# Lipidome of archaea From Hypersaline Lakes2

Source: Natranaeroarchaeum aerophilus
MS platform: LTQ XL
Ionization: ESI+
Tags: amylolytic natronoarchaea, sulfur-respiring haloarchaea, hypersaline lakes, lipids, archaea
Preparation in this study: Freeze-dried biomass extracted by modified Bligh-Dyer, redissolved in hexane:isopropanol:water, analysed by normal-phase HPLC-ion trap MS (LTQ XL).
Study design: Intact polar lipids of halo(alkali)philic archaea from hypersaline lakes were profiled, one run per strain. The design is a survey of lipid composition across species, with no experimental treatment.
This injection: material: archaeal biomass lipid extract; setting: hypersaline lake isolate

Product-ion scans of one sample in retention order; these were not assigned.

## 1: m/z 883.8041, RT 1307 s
866.1901 | 15.6; 865.0578 | 14.3; 864.1663 | 6.5; 611.2084 | 44.4; 592.0881 | 19.7; 591.0618 | 35.1; 543.2122 | 8.6; 525.5007 | 4.4; 524.7779 | 14.8; 524.1710 | 23.3; 523.1237 | 6.3; 246.9866 | 100.0

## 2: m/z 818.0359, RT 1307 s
816.3401 | 37.1; 800.1853 | 22.1; 798.6381 | 85.2; 760.9412 | 68.5; 740.4237 | 100.0; 739.3937 | 85.3; 738.5834 | 20.7; 733.1207 | 20.7; 719.5922 | 31.1; 602.1723 | 23.0; 547.3956 | 26.0; 544.1201 | 18.7; 539.2581 | 34.8; 538.1270 | 81.9; 519.1868 | 28.2; 475.0524 | 32.1; 435.1141 | 18.7; 430.0689 | 42.8; 424.3413 | 24.2; 371.1160 | 63.9; 327.1508 | 28.3; 284.2268 | 45.5

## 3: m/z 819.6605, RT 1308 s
817.4114 | 16.9; 802.7946 | 24.8; 801.7219 | 20.9; 800.6476 | 24.2; 549.2798 | 5.4; 529.1404 | 14.0; 528.0961 | 62.4; 527.0911 | 92.5; 524.7148 | 77.4; 523.7015 | 44.6; 522.3541 | 15.2; 521.3091 | 4.4; 246.9622 | 100.0

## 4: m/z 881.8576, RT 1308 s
880.3033 | 100.0; 879.3317 | 42.4; 873.2039 | 18.3; 865.3646 | 31.0; 863.0901 | 76.1; 860.6772 | 14.0; 846.4179 | 23.9; 827.1178 | 22.5; 823.0812 | 22.8; 786.8545 | 41.5; 785.5012 | 51.3; 727.4640 | 30.2; 689.0995 | 17.3; 632.0690 | 46.2; 579.4445 | 47.5; 565.4278 | 14.0; 539.1135 | 12.4; 444.1326 | 32.8; 359.3152 | 44.2; 355.3434 | 19.8; 273.0154 | 21.7; 246.8949 | 55.2

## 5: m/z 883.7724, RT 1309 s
866.2061 | 7.4; 865.1191 | 22.1; 864.3315 | 8.0; 731.3864 | 4.9; 611.2210 | 30.7; 592.1906 | 19.3; 591.0910 | 40.9; 543.0200 | 11.0; 525.3434 | 9.2; 524.5139 | 26.9; 523.7105 | 14.2; 522.7463 | 4.0; 268.8524 | 5.6; 247.9533 | 5.4; 246.9576 | 100.0

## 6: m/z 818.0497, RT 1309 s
816.4698 | 100.0; 815.4835 | 23.8; 802.5163 | 42.7; 801.5348 | 58.3; 798.6891 | 20.1; 772.6252 | 15.6; 740.4446 | 57.9; 739.3994 | 55.2; 738.5609 | 27.6; 737.6022 | 29.5; 639.6414 | 13.4; 539.9272 | 53.8; 539.2653 | 35.8; 538.4719 | 21.3; 521.2853 | 35.0; 477.3713 | 17.6; 461.2719 | 20.7; 424.3386 | 18.7; 373.2228 | 52.6; 372.4048 | 19.9; 327.3386 | 18.4; 265.1333 | 18.9

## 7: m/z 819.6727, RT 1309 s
817.2806 | 6.6; 802.9843 | 20.1; 802.2115 | 10.2; 801.3222 | 17.3; 800.3487 | 19.4; 740.5167 | 4.5; 667.2947 | 9.0; 547.2110 | 8.2; 529.2120 | 23.7; 528.0180 | 59.0; 527.0883 | 65.8; 524.4312 | 100.0; 523.4349 | 21.2; 522.5605 | 8.6; 246.9775 | 99.0

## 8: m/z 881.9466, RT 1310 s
865.0195 | 44.1; 863.2361 | 12.5; 862.0714 | 13.6; 828.6210 | 31.0; 753.5302 | 23.0; 701.4039 | 15.1; 664.1558 | 31.6; 649.1046 | 12.5; 609.2302 | 18.5; 608.5042 | 20.6; 605.0164 | 32.4; 591.2029 | 100.0; 589.9897 | 15.7; 579.4479 | 14.5; 565.2067 | 18.0; 561.2339 | 17.4; 547.1958 | 22.0; 524.7309 | 87.1; 520.2156 | 25.5; 513.0298 | 15.6; 411.2529 | 12.4; 247.0171 | 93.6

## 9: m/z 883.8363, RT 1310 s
866.1183 | 10.7; 865.1769 | 12.5; 864.4050 | 7.8; 611.2128 | 18.2; 592.1486 | 19.2; 591.0506 | 36.3; 543.0563 | 13.8; 525.8058 | 6.4; 524.3253 | 45.5; 522.6292 | 4.5; 268.8766 | 6.3; 247.9202 | 6.4; 246.9308 | 100.0

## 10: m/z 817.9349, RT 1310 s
815.2045 | 72.8; 801.4123 | 56.1; 800.4033 | 59.7; 799.2086 | 100.0; 781.3423 | 16.9; 779.9995 | 18.4; 740.6229 | 84.6; 739.2258 | 40.3; 625.4022 | 50.9; 582.5267 | 31.6; 575.1913 | 29.8; 557.0876 | 28.1; 537.9577 | 25.3; 521.3320 | 23.6; 517.2090 | 34.9; 458.2018 | 39.1; 415.2426 | 44.1; 386.1639 | 23.7; 371.3378 | 81.7; 361.1082 | 47.2; 265.2361 | 20.3; 246.2088 | 22.1

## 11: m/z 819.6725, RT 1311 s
817.3240 | 14.1; 802.7884 | 7.5; 801.9762 | 14.2; 801.1780 | 13.3; 800.4407 | 8.3; 740.2756 | 6.5; 667.3264 | 4.9; 549.3588 | 8.0; 547.1546 | 6.7; 529.1755 | 11.4; 528.1960 | 41.4; 527.1614 | 69.4; 524.7028 | 46.0; 524.0020 | 74.3; 522.4442 | 4.3; 521.5967 | 4.6; 246.9010 | 100.0

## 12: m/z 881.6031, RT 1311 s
879.3314 | 39.6; 864.2937 | 7.2; 863.3206 | 15.7; 862.0898 | 39.1; 826.2350 | 5.3; 809.3603 | 6.1; 800.3192 | 4.6; 725.5964 | 14.3; 724.4004 | 15.9; 709.3042 | 7.4; 697.1152 | 5.9; 601.0956 | 7.7; 591.2860 | 8.9; 589.2553 | 5.9; 535.2017 | 6.8; 520.3196 | 15.5; 428.8054 | 8.1; 420.4363 | 4.9; 255.9515 | 4.7; 246.9167 | 100.0; 190.2007 | 6.2; 177.0449 | 5.4

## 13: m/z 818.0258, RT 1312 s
816.4316 | 47.2; 815.3084 | 31.0; 802.5574 | 76.9; 800.7057 | 36.2; 799.5269 | 59.5; 798.4236 | 46.3; 740.4816 | 100.0; 623.3300 | 28.3; 595.1769 | 22.5; 575.5254 | 28.6; 548.3865 | 39.6; 516.1223 | 15.4; 475.1691 | 52.8; 434.2641 | 21.7; 415.2156 | 56.2; 387.2864 | 28.8; 371.1816 | 47.1; 327.1923 | 22.6; 309.0544 | 31.0; 295.2390 | 58.8; 291.2916 | 22.2; 265.0931 | 23.5

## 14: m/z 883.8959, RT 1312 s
866.2837 | 4.4; 865.5271 | 9.0; 864.7208 | 12.2; 611.1927 | 6.8; 592.0761 | 11.0; 591.0912 | 29.2; 543.1725 | 4.8; 525.6647 | 6.7; 524.5356 | 37.4; 523.8085 | 6.7; 522.9670 | 6.3; 247.9112 | 7.1; 246.8923 | 100.0

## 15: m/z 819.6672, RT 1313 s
817.3635 | 8.0; 803.4130 | 9.7; 802.8080 | 6.6; 801.9475 | 23.3; 801.2381 | 10.9; 800.5073 | 15.9; 667.4917 | 10.6; 549.3219 | 7.6; 547.2878 | 11.8; 543.0757 | 4.3; 529.2404 | 19.3; 528.1435 | 64.0; 527.0443 | 78.3; 524.9280 | 50.6; 524.2093 | 86.9; 522.9359 | 11.2; 521.1456 | 8.3; 246.9489 | 100.0

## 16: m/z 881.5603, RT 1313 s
863.3044 | 12.9; 862.3759 | 9.7; 638.3874 | 7.5; 589.9510 | 4.5; 589.2429 | 10.1; 521.7050 | 7.4; 520.7068 | 18.8; 247.8955 | 12.0; 246.9720 | 100.0

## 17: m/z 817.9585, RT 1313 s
816.3880 | 74.2; 815.2977 | 88.3; 802.2988 | 29.8; 799.0665 | 55.1; 797.8872 | 22.1; 777.2301 | 20.8; 755.3685 | 18.6; 745.5021 | 34.4; 740.3397 | 100.0; 739.4648 | 47.9; 737.7019 | 31.9; 703.5761 | 50.3; 607.2358 | 18.2; 555.1848 | 18.7; 539.2856 | 32.0; 520.3445 | 18.6; 483.1825 | 19.8; 471.3553 | 22.7; 415.2351 | 16.7; 392.7180 | 32.5; 350.9376 | 28.7; 346.9319 | 32.1

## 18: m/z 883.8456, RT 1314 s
865.0684 | 9.7; 864.3589 | 8.1; 591.0768 | 25.5; 524.3522 | 35.0; 522.7422 | 7.8; 248.0726 | 5.5; 246.9724 | 100.0

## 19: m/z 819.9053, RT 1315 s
817.4340 | 4.1; 803.1459 | 7.3; 802.2147 | 9.5; 801.2918 | 11.2; 547.0954 | 4.6; 529.1939 | 12.8; 528.1362 | 41.5; 527.1640 | 33.1; 524.4836 | 96.0; 523.6821 | 30.0; 522.8420 | 9.6; 522.0124 | 4.7; 246.9048 | 100.0

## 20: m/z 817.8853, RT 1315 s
815.3547 | 9.5; 802.3271 | 11.7; 801.0833 | 24.2; 800.2979 | 68.8; 798.8721 | 47.5; 745.6185 | 19.1; 740.5209 | 37.7; 739.5036 | 100.0; 671.4377 | 16.5; 591.0596 | 16.3; 545.1705 | 7.8; 538.0630 | 36.8; 528.2696 | 17.4; 509.1242 | 16.7; 474.8843 | 16.2; 416.2531 | 13.4; 415.3091 | 29.9; 371.0712 | 10.9; 327.0337 | 44.0; 317.0690 | 9.3; 310.0807 | 13.1; 210.0608 | 13.1

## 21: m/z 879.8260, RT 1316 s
877.2177 | 9.0; 862.5896 | 7.4; 860.0851 | 7.8; 845.3892 | 7.9; 844.0957 | 16.6; 805.9309 | 7.2; 619.3582 | 6.5; 606.4419 | 6.5; 605.4715 | 10.9; 579.3480 | 13.4; 577.4659 | 5.3; 537.5527 | 4.5; 526.3118 | 5.8; 520.8122 | 10.1; 494.7203 | 5.3; 372.8525 | 4.8; 358.2421 | 6.1; 246.9503 | 100.0

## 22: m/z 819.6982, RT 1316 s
817.3388 | 11.0; 802.9691 | 8.7; 801.6317 | 20.2; 800.6590 | 14.9; 667.3316 | 7.1; 547.2498 | 14.2; 543.0609 | 8.1; 529.2038 | 10.1; 528.1325 | 39.3; 527.0903 | 49.2; 525.4650 | 4.5; 524.6210 | 62.7; 523.8376 | 34.7; 522.4671 | 9.4; 268.8620 | 6.2; 247.0501 | 100.0

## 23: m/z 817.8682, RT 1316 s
801.0047 | 19.3; 800.0502 | 29.4; 798.3449 | 37.6; 740.4720 | 22.6; 739.4785 | 100.0; 738.6813 | 40.4; 721.5950 | 17.3; 683.9837 | 12.5; 625.2073 | 16.4; 606.4040 | 24.4; 597.6325 | 11.8; 587.3247 | 21.8; 539.0174 | 25.8; 520.0833 | 14.3; 476.1157 | 23.2; 466.2274 | 12.1; 458.2104 | 15.1; 416.1029 | 38.2; 371.0763 | 18.3; 341.1731 | 29.4; 293.1883 | 11.8; 247.2458 | 33.2

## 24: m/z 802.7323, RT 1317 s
800.3273 | 11.1; 787.2357 | 11.2; 757.3462 | 4.8; 557.3362 | 9.6; 529.1681 | 9.0; 528.1984 | 35.5; 527.0833 | 62.5; 526.1045 | 4.7; 525.1956 | 19.5; 524.2173 | 16.4; 523.1589 | 13.2; 455.2149 | 6.4; 454.1328 | 5.0; 453.0324 | 10.0; 247.0225 | 100.0; 173.0122 | 19.4

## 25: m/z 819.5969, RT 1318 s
817.5024 | 18.7; 803.3004 | 9.0; 802.2114 | 13.9; 801.5015 | 17.3; 800.7196 | 19.5; 739.7253 | 5.6; 667.5156 | 11.9; 549.2930 | 5.5; 547.1472 | 42.1; 543.0644 | 42.1; 529.2690 | 6.1; 528.0778 | 49.7; 527.0444 | 100.0; 525.9023 | 4.4; 524.6492 | 50.3; 523.9533 | 39.2; 522.8940 | 15.5; 521.7626 | 8.0; 269.0594 | 19.5; 246.9836 | 91.1; 176.9801 | 6.2

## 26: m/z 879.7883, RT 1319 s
877.6931 | 20.5; 864.3853 | 7.2; 862.8096 | 36.9; 861.2637 | 13.9; 829.4653 | 9.2; 807.7390 | 6.4; 790.9056 | 17.3; 722.9879 | 7.0; 701.1982 | 7.8; 686.5614 | 8.8; 677.3025 | 7.8; 608.2761 | 24.4; 589.0749 | 9.6; 577.4267 | 12.9; 538.1510 | 22.1; 520.7149 | 9.7; 519.8173 | 7.3; 421.1038 | 6.1; 373.0085 | 16.1; 360.7682 | 18.6; 247.0080 | 100.0; 218.2549 | 12.7

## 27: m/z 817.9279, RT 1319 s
815.4070 | 58.2; 799.3409 | 22.6; 798.6518 | 12.3; 757.8250 | 12.0; 755.4918 | 25.8; 740.4623 | 100.0; 739.4099 | 21.8; 643.5547 | 35.9; 614.4901 | 22.3; 599.1190 | 12.5; 574.5735 | 18.4; 547.2078 | 63.3; 539.1435 | 12.6; 538.3152 | 37.3; 537.0500 | 44.8; 521.4559 | 11.1; 475.2394 | 36.0; 455.0068 | 22.8; 393.3587 | 25.3; 382.3002 | 19.4; 353.2722 | 32.6; 247.0242 | 21.7

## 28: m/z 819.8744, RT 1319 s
817.3358 | 5.7; 803.1987 | 4.5; 802.5662 | 4.9; 801.7805 | 9.1; 800.7428 | 9.5; 667.4312 | 5.8; 547.1193 | 28.1; 543.1033 | 34.1; 529.1727 | 13.2; 528.0681 | 28.9; 527.1815 | 37.6; 524.5058 | 82.8; 523.9045 | 23.4; 523.2527 | 17.1; 522.2053 | 6.5; 268.9476 | 14.0; 246.9406 | 100.0

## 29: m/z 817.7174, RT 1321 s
815.4575 | 60.7; 801.1897 | 56.4; 799.2482 | 84.0; 798.6053 | 13.8; 740.6271 | 48.8; 739.5809 | 100.0; 738.6830 | 28.8; 737.3723 | 68.6; 722.4495 | 18.9; 721.4739 | 48.7; 575.4654 | 14.9; 545.3950 | 43.5; 536.8334 | 29.7; 520.7672 | 35.1; 519.8981 | 13.9; 476.3129 | 18.9; 457.0079 | 21.4; 416.2014 | 20.9; 415.1887 | 21.6; 372.2396 | 14.2; 365.2372 | 21.0; 247.0085 | 57.9

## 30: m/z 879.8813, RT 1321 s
863.2310 | 4.5; 860.7632 | 11.3; 859.6052 | 5.0; 852.2898 | 4.2; 844.7031 | 5.1; 771.1470 | 6.9; 727.3924 | 4.9; 720.4438 | 5.9; 708.2898 | 9.5; 644.3149 | 6.2; 609.2010 | 4.7; 607.3239 | 9.4; 606.1838 | 19.3; 581.3685 | 7.2; 580.0619 | 5.9; 579.2654 | 5.0; 578.4103 | 12.2; 538.0940 | 25.7; 505.2606 | 5.9; 428.3213 | 4.2; 246.9761 | 100.0

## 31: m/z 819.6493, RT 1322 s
817.2850 | 7.6; 800.7413 | 36.2; 799.8112 | 6.6; 667.4055 | 6.4; 549.4122 | 4.7; 547.0852 | 46.5; 543.1064 | 74.6; 528.1662 | 12.6; 527.1554 | 100.0; 524.6371 | 16.8; 523.8412 | 19.1; 522.7067 | 14.3; 521.7413 | 7.1; 269.0001 | 42.1; 246.9599 | 64.5; 176.9639 | 6.5

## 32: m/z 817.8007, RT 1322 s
816.2593 | 84.6; 815.5095 | 36.4; 814.7736 | 22.4; 801.2162 | 72.0; 800.0018 | 28.9; 799.0686 | 34.3; 797.9106 | 54.7; 779.9897 | 20.1; 740.5764 | 98.8; 739.5164 | 79.4; 675.4016 | 21.7; 672.8954 | 30.6; 611.0803 | 20.7; 553.3459 | 42.9; 547.0488 | 21.5; 545.0511 | 61.5; 539.2479 | 22.5; 525.2319 | 57.8; 475.1232 | 65.8; 457.0153 | 20.3; 438.3221 | 22.3; 246.8904 | 100.0

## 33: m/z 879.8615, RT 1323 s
877.3713 | 24.0; 863.4442 | 30.2; 862.3911 | 13.4; 861.1619 | 10.1; 852.5591 | 11.4; 785.6719 | 34.1; 758.7029 | 25.4; 728.3815 | 24.9; 699.9850 | 16.4; 606.0917 | 9.9; 579.1838 | 100.0; 539.3287 | 16.4; 537.9443 | 75.0; 520.6530 | 11.3; 518.2283 | 28.8; 463.0946 | 19.5; 383.9166 | 15.8; 362.3615 | 14.1; 359.9453 | 11.5; 285.3180 | 24.4; 247.0035 | 73.2; 205.2085 | 19.9

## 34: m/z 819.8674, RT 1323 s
817.4638 | 8.6; 800.5913 | 51.5; 799.4998 | 5.7; 667.3098 | 9.7; 547.0607 | 47.2; 545.1451 | 4.5; 543.0638 | 100.0; 528.1539 | 13.0; 527.0535 | 95.5; 524.6914 | 19.7; 523.9866 | 16.5; 522.6336 | 22.8; 521.6251 | 5.1; 269.0030 | 53.9; 248.0180 | 5.0; 246.9925 | 64.1; 176.9511 | 4.2

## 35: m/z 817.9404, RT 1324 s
816.3516 | 5.1; 815.4503 | 19.0; 801.1878 | 11.8; 800.1396 | 7.4; 799.3222 | 17.1; 798.3968 | 7.5; 739.3793 | 16.7; 545.2092 | 9.1; 527.1868 | 12.3; 525.2546 | 6.3; 524.4232 | 13.9; 523.4967 | 7.1; 521.2889 | 6.3; 520.5044 | 20.7; 475.2073 | 4.5; 247.9318 | 7.6; 246.8907 | 100.0

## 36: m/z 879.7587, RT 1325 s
877.2057 | 16.2; 861.5466 | 7.1; 860.0845 | 24.1; 852.4339 | 29.9; 808.4244 | 7.0; 794.4326 | 27.1; 625.1067 | 7.3; 612.3074 | 13.4; 607.8696 | 5.9; 607.2142 | 31.3; 606.3166 | 30.1; 578.2071 | 5.4; 562.3130 | 8.8; 530.0183 | 11.2; 527.1116 | 6.6; 519.8828 | 23.3; 452.9564 | 5.4; 415.0217 | 11.5; 367.1673 | 6.0; 360.1002 | 10.8; 291.1019 | 7.4; 247.0313 | 100.0

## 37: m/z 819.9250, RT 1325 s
817.3208 | 5.4; 801.5893 | 4.9; 800.6968 | 24.2; 800.0931 | 10.3; 799.4479 | 8.4; 667.4243 | 8.6; 547.0356 | 51.6; 545.1673 | 4.5; 543.0432 | 100.0; 528.1118 | 9.0; 527.1412 | 61.3; 525.6669 | 4.8; 524.6359 | 19.5; 524.0190 | 7.3; 523.2275 | 9.1; 522.4479 | 17.9; 521.3661 | 8.5; 268.8334 | 60.5; 248.9427 | 4.3; 247.9697 | 9.1; 246.9637 | 59.0; 177.0479 | 4.3

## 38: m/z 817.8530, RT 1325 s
799.4317 | 6.4; 798.4225 | 8.4; 525.0621 | 5.2; 524.3659 | 9.7; 523.3763 | 4.9; 521.7166 | 11.3; 520.6232 | 28.1; 247.8723 | 9.0; 246.8839 | 100.0

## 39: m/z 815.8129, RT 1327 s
813.4588 | 42.3; 799.0728 | 69.4; 797.3271 | 66.9; 796.6586 | 35.7; 771.7446 | 17.3; 738.5407 | 30.0; 737.4139 | 25.1; 561.1129 | 52.1; 543.2015 | 50.0; 541.2206 | 19.6; 540.1092 | 33.2; 539.2873 | 57.7; 538.3074 | 48.3; 523.2856 | 18.7; 503.5842 | 31.5; 470.1177 | 17.8; 459.3088 | 27.2; 386.3571 | 17.7; 335.1729 | 27.7; 326.9271 | 23.5; 281.3164 | 21.5; 246.8565 | 100.0

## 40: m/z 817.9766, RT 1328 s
798.7216 | 14.2; 524.4704 | 22.1; 520.6262 | 30.3; 246.8509 | 100.0

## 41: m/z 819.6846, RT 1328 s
817.3484 | 6.0; 801.1802 | 5.7; 800.4307 | 14.7; 799.6248 | 6.7; 667.3690 | 8.3; 547.0984 | 68.5; 545.0635 | 9.1; 543.1387 | 100.0; 527.1121 | 22.8; 525.4982 | 9.5; 524.3566 | 22.4; 522.8160 | 18.5; 521.6773 | 12.3; 520.2878 | 4.9; 268.8870 | 68.8; 248.9205 | 4.5; 248.0075 | 9.8; 246.9855 | 78.0; 176.9738 | 6.3

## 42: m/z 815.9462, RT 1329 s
814.3884 | 7.1; 813.5690 | 6.3; 798.9510 | 8.5; 738.5397 | 4.1; 539.2603 | 10.7; 527.2497 | 4.2; 524.5073 | 15.5; 523.3237 | 4.8; 520.9075 | 16.5; 520.3067 | 9.7; 246.8840 | 100.0

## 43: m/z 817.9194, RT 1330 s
798.6543 | 12.6; 524.6456 | 18.8; 520.5595 | 27.5; 246.8954 | 100.0

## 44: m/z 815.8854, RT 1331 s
798.5653 | 4.0; 524.6721 | 10.9; 523.9142 | 7.0; 520.6148 | 26.4; 246.8808 | 100.0

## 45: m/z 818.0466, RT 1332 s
798.4936 | 12.5; 524.7001 | 13.6; 523.8914 | 10.7; 520.5336 | 30.8; 246.9788 | 100.0

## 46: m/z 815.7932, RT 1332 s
798.8841 | 5.2; 524.4661 | 16.2; 520.6495 | 24.0; 519.4861 | 4.8; 246.9786 | 100.0

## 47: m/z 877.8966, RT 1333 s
876.3882 | 100.0; 875.5718 | 76.9; 860.4053 | 54.7; 859.3632 | 83.5; 858.1251 | 39.0; 833.9791 | 51.2; 831.8013 | 42.6; 830.3890 | 31.7; 747.1667 | 48.0; 739.3846 | 28.9; 725.2612 | 43.4; 720.2314 | 55.7; 697.1011 | 31.1; 635.2023 | 48.5; 631.5933 | 53.3; 578.3760 | 46.0; 576.9433 | 36.3; 534.1382 | 29.3; 527.4689 | 30.6; 452.9489 | 68.3; 427.1420 | 58.5; 347.3122 | 27.9

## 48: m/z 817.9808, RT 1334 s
798.5560 | 14.2; 524.3004 | 27.7; 520.5001 | 32.1; 246.9486 | 100.0

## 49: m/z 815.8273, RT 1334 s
524.6229 | 13.0; 523.9186 | 7.5; 520.5516 | 23.7; 519.6748 | 4.1; 246.9380 | 100.0

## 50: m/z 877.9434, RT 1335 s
862.2167 | 20.7; 861.4917 | 46.1; 860.1680 | 57.9; 859.1846 | 100.0; 842.1845 | 16.6; 830.3075 | 10.5; 724.5467 | 14.4; 708.9030 | 13.8; 706.3242 | 19.3; 695.1068 | 10.2; 679.2079 | 12.8; 633.3457 | 12.6; 604.6221 | 31.8; 593.2108 | 16.9; 577.5532 | 53.3; 575.4813 | 17.9; 518.2403 | 11.9; 485.2853 | 14.0; 373.8762 | 18.1; 309.2062 | 11.5; 246.8972 | 27.3; 219.0146 | 10.1

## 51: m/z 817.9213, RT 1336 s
798.6669 | 11.2; 524.3951 | 26.5; 520.5132 | 29.6; 246.9271 | 100.0

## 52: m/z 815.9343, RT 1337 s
798.4152 | 4.0; 524.4562 | 22.9; 520.6274 | 20.5; 246.9421 | 100.0

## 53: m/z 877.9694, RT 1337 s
876.2210 | 11.5; 861.2178 | 12.0; 860.2466 | 31.3; 859.0903 | 22.4; 842.2862 | 7.6; 803.1458 | 6.5; 606.7800 | 4.2; 605.3005 | 4.9; 577.4588 | 4.6; 575.3155 | 4.4; 563.4924 | 4.3; 520.7404 | 16.0; 509.1409 | 4.1; 401.2413 | 5.0; 246.8882 | 100.0

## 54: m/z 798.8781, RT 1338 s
796.3065 | 5.5; 741.1180 | 6.5; 700.5114 | 4.8; 699.4566 | 14.4; 591.2081 | 4.5; 553.3401 | 22.4; 455.1005 | 4.0; 454.0566 | 27.8; 453.0577 | 100.0; 401.1110 | 6.1; 355.0057 | 4.1; 345.2266 | 5.2; 246.8858 | 17.4; 172.9128 | 4.7

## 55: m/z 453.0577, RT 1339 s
435.1920 | 4.4; 356.1014 | 26.0; 355.0517 | 89.5; 183.1410 | 5.2; 172.9927 | 100.0; 168.8857 | 4.8; 155.0636 | 13.0; 153.0170 | 7.5; 139.1489 | 8.4; 125.0915 | 7.2; 98.9566 | 20.6; 97.0429 | 6.9

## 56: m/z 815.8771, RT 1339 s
524.4693 | 19.5; 523.4097 | 5.4; 520.6491 | 18.6; 246.9209 | 100.0

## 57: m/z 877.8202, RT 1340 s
876.3145 | 8.9; 875.2537 | 11.1; 862.4971 | 4.5; 861.2661 | 35.5; 860.0397 | 45.7; 859.1942 | 100.0; 822.2184 | 4.4; 789.7759 | 5.9; 723.6860 | 4.7; 722.2811 | 4.5; 620.7668 | 6.5; 579.3348 | 6.4; 568.2048 | 7.3; 527.0190 | 5.1; 520.6791 | 13.3; 519.8281 | 8.4; 445.0562 | 4.5; 397.1797 | 4.6; 358.4376 | 6.5; 352.8677 | 5.5; 247.0095 | 75.2; 177.1486 | 8.4

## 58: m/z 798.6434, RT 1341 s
796.3244 | 5.3; 741.2014 | 5.2; 700.4070 | 4.7; 699.4649 | 11.2; 646.9922 | 4.5; 591.1629 | 4.0; 553.3179 | 15.1; 454.0955 | 20.1; 453.1293 | 100.0; 401.2200 | 5.2; 355.1605 | 5.2; 345.2570 | 4.8; 246.9146 | 13.3

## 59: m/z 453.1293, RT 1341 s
435.0108 | 7.2; 356.0905 | 21.2; 355.0576 | 100.0; 196.9756 | 5.2; 183.0082 | 4.8; 173.0113 | 77.5; 169.1726 | 5.8; 154.9836 | 26.8; 139.0856 | 4.2; 127.0566 | 7.0; 112.8742 | 7.4; 98.9965 | 24.2

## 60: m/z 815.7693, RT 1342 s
543.2676 | 6.2; 524.3412 | 26.9; 520.6926 | 18.2; 519.9013 | 5.0; 246.9066 | 100.0
